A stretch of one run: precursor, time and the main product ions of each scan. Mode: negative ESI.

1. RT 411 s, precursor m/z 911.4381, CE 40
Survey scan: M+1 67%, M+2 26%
strong (>30%): 78.957 555.204
medium (5-30%): 140.010 155.902 194.021 196.037 252.955 255.234 256.237 270.966 288.977 420.784 453.281 453.887 467.212 511.214 527.204 546.106 627.201 819.434
weak (<5%): 76.957 442.678

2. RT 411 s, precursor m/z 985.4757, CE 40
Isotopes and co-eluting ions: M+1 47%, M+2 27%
strong (>30%): 78.958 99.924 115.919 116.927 179.891 196.894 967.469 985.482
medium (5-30%): 92.014 152.995 180.899 199.194 283.263 306.927 355.125 710.685 725.816

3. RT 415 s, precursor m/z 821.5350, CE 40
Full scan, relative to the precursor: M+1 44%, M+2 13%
strong (>30%): 283.267 327.234 821.540
medium (5-30%): 78.957 106.877 152.995 230.139 399.223 510.117 551.892 729.626

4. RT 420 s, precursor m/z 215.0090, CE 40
strong (>30%): 215.010
medium (5-30%): 144.008 166.992 194.987
weak (<5%): 55.995 67.096 116.994 128.994 173.790 175.000 186.955 195.007

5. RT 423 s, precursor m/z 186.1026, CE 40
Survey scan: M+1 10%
strong (>30%): 186.103
medium (5-30%): 170.072
weak (<5%): 92.994 116.994 142.897 158.892

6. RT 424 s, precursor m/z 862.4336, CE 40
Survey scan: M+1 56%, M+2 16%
strong (>30%): 78.957 99.924 196.894 255.233
medium (5-30%): 96.968 114.948 115.919 141.959 152.995 179.891 180.899 196.038 283.265 518.196 802.388 844.426
weak (<5%): 116.927 241.013 279.233 327.235

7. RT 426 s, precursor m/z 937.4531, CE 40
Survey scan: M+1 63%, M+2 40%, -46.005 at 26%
strong (>30%): 78.957 581.220
medium (5-30%): 155.902 196.038 270.968 281.249 282.251 288.974 478.293 479.296 537.228 553.225 627.208 746.838 835.434 845.449
weak (<5%): 140.010 157.133 195.021 213.229

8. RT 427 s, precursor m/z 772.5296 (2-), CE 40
strong (>30%): 329.249 772.530
medium (5-30%): 140.010 196.038 285.260 460.283 1483.447

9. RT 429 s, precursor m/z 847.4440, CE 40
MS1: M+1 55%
strong (>30%): 78.957 115.919 847.444
medium (5-30%): 69.971 99.924 116.927 152.994 179.891 180.899 196.895 236.926 255.233 281.248 756.406
weak (<5%): 208.022 235.918 270.232 388.737 491.848

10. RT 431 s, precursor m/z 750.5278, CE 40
strong (>30%): 78.957 690.565 750.529
medium (5-30%): 168.042 256.236 281.248 282.252 283.255
weak (<5%): 255.233 284.257

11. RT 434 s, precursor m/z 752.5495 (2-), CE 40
strong (>30%): 255.233 281.248 752.550
medium (5-30%): 158.026
weak (<5%): 112.207 152.994 306.939 621.976 1278.270

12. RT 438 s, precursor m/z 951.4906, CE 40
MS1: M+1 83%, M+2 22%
strong (>30%): 90.922 90.932 91.930 149.936 193.925
medium (5-30%): 90.910 93.945 107.925 109.941 115.919 192.928 266.079 281.854 750.705 786.468 811.376

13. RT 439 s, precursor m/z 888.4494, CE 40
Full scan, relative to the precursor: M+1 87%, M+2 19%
strong (>30%): 78.957 98.948 196.895 870.443
medium (5-30%): 61.963 99.925 112.875 115.920 153.820 179.891 281.251 483.372 657.622 828.411

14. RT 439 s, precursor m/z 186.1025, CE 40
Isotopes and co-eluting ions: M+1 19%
strong (>30%): 186.103
medium (5-30%): 116.994 142.898 145.076 170.072
weak (<5%): 70.065 76.079 158.892

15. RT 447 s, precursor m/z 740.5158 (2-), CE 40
strong (>30%): 255.233 256.237 303.232 304.236 305.239 740.517
medium (5-30%): 140.011 257.239 454.283
weak (<5%): 196.038 259.243 260.245 453.282 1369.665

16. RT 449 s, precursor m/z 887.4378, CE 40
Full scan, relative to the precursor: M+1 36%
strong (>30%): 78.957 555.200
medium (5-30%): 152.011 193.101 196.038 205.032 255.234 270.968 295.771 452.266 466.161 510.871 511.211 527.206 603.203 657.494 795.430 850.906

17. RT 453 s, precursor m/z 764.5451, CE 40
strong (>30%): 255.233 329.249
medium (5-30%): 78.957 140.011 196.037 241.217 281.249 303.233 452.278 704.525

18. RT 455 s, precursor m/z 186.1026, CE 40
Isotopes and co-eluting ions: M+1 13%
strong (>30%): 186.103
medium (5-30%): 170.071
weak (<5%): 70.062 99.924 116.994 142.897 145.076 158.892 166.992

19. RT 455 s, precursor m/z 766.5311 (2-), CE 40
strong (>30%): 255.233 766.532
medium (5-30%): 140.011 241.218 242.220 256.236 257.240 281.249 282.252 303.232 304.235 305.238 329.248 330.252 331.256 706.529
weak (<5%): 196.037 283.254 453.284 480.308 704.522 1311.050

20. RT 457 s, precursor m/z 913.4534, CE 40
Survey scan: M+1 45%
strong (>30%): 78.957
medium (5-30%): 64.980 79.072 92.032 131.852 196.038 255.232 270.966 281.248 302.823 342.727 558.728 581.218 627.998 629.218 821.444

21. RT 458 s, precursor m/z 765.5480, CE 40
strong (>30%): 78.957 255.233 256.237 281.249 282.252 303.233 304.236 329.249 330.253
medium (5-30%): 59.012 140.010 196.037 241.218 242.221 452.277 453.283 478.295 479.298 705.531
weak (<5%): 122.000 260.247

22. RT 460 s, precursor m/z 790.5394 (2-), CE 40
strong (>30%): 281.248 331.265 790.539
medium (5-30%): 140.010 241.217 255.233 279.232 282.252 327.232 328.237 329.248 730.543
weak (<5%): 152.994 196.037 211.340 267.231 283.249 284.251 317.007 515.760 690.421 839.611

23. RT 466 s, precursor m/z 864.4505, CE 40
strong (>30%): 78.957 327.233 804.569 864.449
medium (5-30%): 69.886 80.025 99.924 115.919 152.994 179.891 196.895 246.930 250.727 269.249 281.248 283.242 303.233 329.236 472.994 544.210 804.416 846.444

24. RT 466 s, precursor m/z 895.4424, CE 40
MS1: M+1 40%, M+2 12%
strong (>30%): 78.957 511.211 539.207
medium (5-30%): 139.907 155.902 170.889 187.892 254.021 436.281 437.294 491.184 493.201 495.215 545.734 547.920 615.356 803.433
weak (<5%): 144.852 155.199

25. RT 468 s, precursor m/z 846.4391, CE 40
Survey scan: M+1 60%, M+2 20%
strong (>30%): 78.957 99.924 179.891 196.894 846.441
medium (5-30%): 114.948 115.919 141.959 180.899 194.879 239.238 375.232 502.203 786.393 828.432
weak (<5%): 116.927 177.912 178.883 500.187 520.213

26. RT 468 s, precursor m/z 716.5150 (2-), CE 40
strong (>30%): 255.233 256.236 279.233 280.236 281.239 716.516
medium (5-30%): 140.010 257.239

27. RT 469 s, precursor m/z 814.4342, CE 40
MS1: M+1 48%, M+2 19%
strong (>30%): 78.958 196.894 255.233 279.233 327.233 746.515 814.429
medium (5-30%): 99.924 114.948 115.919 140.010 141.959 152.994 179.891 271.809 279.173 560.240 754.393 796.431

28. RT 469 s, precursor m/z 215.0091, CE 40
strong (>30%): 215.010
medium (5-30%): 116.994 144.008 166.992 194.987
weak (<5%): 92.994 128.958 128.995 162.049 171.019 171.101 175.000 195.006 201.096

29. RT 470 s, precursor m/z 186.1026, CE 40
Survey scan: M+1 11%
strong (>30%): 186.103
medium (5-30%): 116.995 145.076 170.072
weak (<5%): 79.915 92.994 142.898 158.892

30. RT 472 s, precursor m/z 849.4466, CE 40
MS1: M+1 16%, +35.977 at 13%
strong (>30%): 78.958
medium (5-30%): 99.924 115.920 117.866 152.995 179.892 181.892 196.894 197.895 198.893 283.266 297.280 298.284 327.234 328.238 504.206 505.210 527.316 762.528 789.399 831.448
weak (<5%): 344.912

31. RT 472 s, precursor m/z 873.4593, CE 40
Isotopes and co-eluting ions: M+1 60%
strong (>30%): 78.958 115.919 179.891 196.895 873.459
medium (5-30%): 78.961 98.921 99.924 116.927 180.900 274.264 283.265 292.732 488.539 496.794 808.727 855.457

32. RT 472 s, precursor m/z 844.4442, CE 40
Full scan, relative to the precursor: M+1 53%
strong (>30%): 78.957 177.898 194.900 844.442
medium (5-30%): 76.071 97.930 112.953 113.925 178.904 239.239 375.232 446.043 486.879 500.211 784.406 821.809 826.431

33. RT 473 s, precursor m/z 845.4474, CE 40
strong (>30%): 78.957 194.900 845.454
medium (5-30%): 87.952 97.930 113.925 139.965 145.963 177.897 344.923 467.259 515.725 544.078 591.711

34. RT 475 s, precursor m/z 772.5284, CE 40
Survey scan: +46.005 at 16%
strong (>30%): 78.957 283.243 327.233 772.532
medium (5-30%): 140.011 196.038 329.250 355.384 444.291 462.300 556.922
weak (<5%): 59.012 63.999 379.813 519.929 642.607

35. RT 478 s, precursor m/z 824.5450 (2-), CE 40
strong (>30%): 283.264 303.232 824.546
medium (5-30%): 152.994 538.313 792.519
weak (<5%): 122.292 158.273 166.954 259.242

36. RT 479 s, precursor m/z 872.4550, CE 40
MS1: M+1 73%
strong (>30%): 78.957 179.891 196.894
medium (5-30%): 99.924 115.919 141.959 180.899 265.254 401.248 528.219 544.223 589.844 725.973 812.412 854.446 872.455
weak (<5%): 115.003 262.920

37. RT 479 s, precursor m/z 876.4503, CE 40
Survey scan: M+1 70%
strong (>30%): 78.958 99.924 196.894 876.456
medium (5-30%): 115.919 152.995 173.134 179.891 269.249 322.951 532.217 704.697 816.411 858.443

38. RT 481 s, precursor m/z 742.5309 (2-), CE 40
strong (>30%): 279.232 280.236 281.245 282.252 742.534
medium (5-30%): 140.010 255.231 283.256
weak (<5%): 172.357 245.792 274.354 408.125 478.293 624.272

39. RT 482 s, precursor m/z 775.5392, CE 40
strong (>30%): 78.957 327.235 328.236 329.239 775.540
medium (5-30%): 152.851 181.839 181.952 284.245 319.160 330.244 406.254 463.303 770.952

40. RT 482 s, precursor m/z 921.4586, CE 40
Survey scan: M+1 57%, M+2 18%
strong (>30%): 78.957 565.223
medium (5-30%): 139.907 153.910 155.902 187.892 214.941 519.217 521.229 535.211 537.228 829.450 918.280

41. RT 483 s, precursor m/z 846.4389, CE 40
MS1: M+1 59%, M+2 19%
strong (>30%): 78.957 99.924 179.892 196.894 502.204 846.438
medium (5-30%): 114.948 115.919 116.927 141.959 180.899 239.238 375.232 520.213 786.398 828.431
weak (<5%): 204.923 459.151 744.501 842.409

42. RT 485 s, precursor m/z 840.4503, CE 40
strong (>30%): 78.957 269.249 303.233 780.555 840.452
medium (5-30%): 99.924 115.919 141.959 152.995 196.894 259.243 279.233 281.248 327.233 494.329 772.535 780.411
weak (<5%): 168.042 179.891 224.070 822.448

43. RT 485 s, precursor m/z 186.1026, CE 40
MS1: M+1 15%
strong (>30%): 186.103
medium (5-30%): 116.994 170.071
weak (<5%): 99.924 142.897 145.075

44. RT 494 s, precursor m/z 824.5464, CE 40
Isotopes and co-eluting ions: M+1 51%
strong (>30%): 283.265 303.233 824.550
medium (5-30%): 78.958 273.251 294.168 301.792 318.760 336.165 507.232

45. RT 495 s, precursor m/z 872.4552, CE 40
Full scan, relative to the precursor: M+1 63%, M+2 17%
strong (>30%): 78.957 99.924 179.891 196.895 528.217 872.463
medium (5-30%): 114.948 115.919 116.927 141.959 178.883 180.900 205.932 265.250 401.248 546.229 619.788 812.417 854.452
weak (<5%): 85.924 134.890 265.989

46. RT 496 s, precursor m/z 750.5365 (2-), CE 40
strong (>30%): 750.538
medium (5-30%): 140.011 284.246 327.233 328.236 329.240 439.302 440.305
weak (<5%): 108.215 109.658 112.582 119.752 122.466 171.756 204.330 283.243 285.248 315.832 420.293 421.297 438.297

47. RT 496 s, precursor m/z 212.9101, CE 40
strong (>30%): 118.923
medium (5-30%): 68.994 164.995 192.991 212.910
weak (<5%): 112.984 116.994 144.989 172.985

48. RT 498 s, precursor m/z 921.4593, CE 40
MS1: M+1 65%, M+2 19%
strong (>30%): 78.957 565.222 829.452
medium (5-30%): 155.902 170.889 187.891 355.925 393.794 462.296 519.215 521.235 535.212 537.230 626.331 700.488

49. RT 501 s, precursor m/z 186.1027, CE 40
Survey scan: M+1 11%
strong (>30%): 186.103
medium (5-30%): 99.924 115.919 170.071
weak (<5%): 116.994 125.096 126.842 127.888 142.897 145.076 158.892 166.991

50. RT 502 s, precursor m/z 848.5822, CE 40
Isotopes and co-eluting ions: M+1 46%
strong (>30%): 78.958 327.233 788.560
medium (5-30%): 115.920 152.994 196.895 219.800 283.241 328.375 337.181 392.983 478.335 513.224 703.346

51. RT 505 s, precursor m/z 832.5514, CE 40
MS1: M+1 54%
strong (>30%): 78.957 327.234 832.554
medium (5-30%): 75.061 147.191 149.018 157.012 283.241 321.065 329.251 421.281 459.681 649.300 802.113

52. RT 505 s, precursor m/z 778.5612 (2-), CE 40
strong (>30%): 255.233 718.542 778.573
medium (5-30%): 329.249
weak (<5%): 303.232

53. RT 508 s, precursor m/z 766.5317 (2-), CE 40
strong (>30%): 279.233 307.264 766.536
medium (5-30%): 140.010 255.233 256.237 329.249 330.253 331.255
weak (<5%): 196.037 204.205 257.240 283.267 285.258 286.264 453.278 454.283 584.717

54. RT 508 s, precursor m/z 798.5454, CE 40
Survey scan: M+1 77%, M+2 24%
strong (>30%): 283.244 327.234 798.549
medium (5-30%): 57.917 78.958 93.086 102.106 140.011 269.949 482.514 488.315 507.342 636.219 776.160

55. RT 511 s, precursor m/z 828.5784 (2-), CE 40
strong (>30%): 768.557
medium (5-30%): 224.068 255.233 277.217 279.232 281.248 305.248 331.229
weak (<5%): 145.127 526.591

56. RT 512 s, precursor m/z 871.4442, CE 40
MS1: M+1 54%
strong (>30%): 78.958 539.207
medium (5-30%): 120.944 139.906 436.284 495.216 497.866 511.212 630.351 646.738 752.228 779.438

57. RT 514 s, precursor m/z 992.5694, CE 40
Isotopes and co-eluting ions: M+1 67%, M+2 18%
strong (>30%): 115.919
medium (5-30%): 158.974

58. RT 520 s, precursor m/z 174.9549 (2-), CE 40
strong (>30%): 118.965 146.960
medium (5-30%): 100.925 116.919 117.928 154.991
weak (<5%): 126.999 174.955 336.361

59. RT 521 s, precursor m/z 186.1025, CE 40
strong (>30%): 186.103
medium (5-30%): 116.994 142.897 145.076 158.892 166.993 170.072
weak (<5%): 66.942 127.914

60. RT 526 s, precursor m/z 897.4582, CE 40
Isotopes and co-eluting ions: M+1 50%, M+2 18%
strong (>30%): 78.957 539.206
medium (5-30%): 76.057 139.907 155.902 170.889 187.892 191.231 227.016 250.020 292.078 462.289 493.208 495.214 511.210 565.221 599.261 789.472 805.453 810.476 897.450

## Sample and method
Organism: Mus musculus
Mass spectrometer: Thermo Q Exactive Plus Orbitrap
Preparation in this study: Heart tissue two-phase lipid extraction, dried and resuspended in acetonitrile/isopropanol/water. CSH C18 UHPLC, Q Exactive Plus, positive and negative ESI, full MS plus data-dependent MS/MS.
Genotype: Fgf21 floxed control (wild type)
Material: heart
Time: 2 weeks post-surgery
Treatment: sham surgery (control)
Method: negative ion mode, reversed phase C18
Data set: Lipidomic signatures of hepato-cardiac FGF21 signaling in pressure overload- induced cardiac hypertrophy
